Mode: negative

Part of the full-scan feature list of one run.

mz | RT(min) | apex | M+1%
123.904 | 8.67 | 8.1e0 | -
1014.422 | 8.67 | 3.0e0 | -
168.836 | 8.68 | 8.1e0 | -
114.926 | 8.68 | 9.1e0 | -
137.895 | 8.68 | 6.1e0 | -
103.915 | 8.69 | 1.0e1 | -
175.863 | 8.69 | 3.0e0 | -
102.950 | 8.70 | 2.4e1 | -
174.873 | 8.70 | 1.1e1 | -
217.865 | 8.70 | 8.6e0 | -
178.858 | 8.70 | 6.1e0 | -
105.937 | 8.71 | 3.0e0 | -
267.796 | 8.71 | 2.0e0 | -
141.869 | 8.72 | 1.6e1 | -
178.980 | 8.72 | 1.0e1 | -
129.868 | 8.72 | 6.1e0 | -
102.947 | 8.73 | 3.1e1 | -
197.806 | 8.73 | 1.3e1 | -
144.891 | 8.73 | 4.5e0 | -
155.881 | 8.73 | 4.1e0 | -
143.862 | 8.74 | 1.0e1 | -
180.869 | 8.74 | 6.1e0 | -
174.831 | 8.74 | 6.1e0 | -
136.914 | 8.74 | 2.0e0 | -
172.826 | 8.74 | 9.1e0 | -
147.885 | 8.74 | 4.1e0 | -
162.932 | 8.74 | 3.0e0 | -
215.869 | 8.75 | 8.1e0 | -
145.926 | 8.77 | 1.6e1 | -
195.808 | 8.77 | 1.1e1 | -
199.857 | 8.77 | 7.1e0 | -
223.915 | 8.78 | 5.1e0 | -
168.996 | 8.78 | 4.1e0 | -
196.867 | 8.78 | 2.0e0 | -
225.810 | 8.79 | 2.0e0 | -
200.848 | 8.80 | 5.1e0 | -
517.137 | 8.80 | 3.0e0 | -
160.840 | 8.81 | 2.0e1 | -
114.938 | 8.81 | 9.1e0 | -
123.904 | 8.81 | 8.6e0 | -
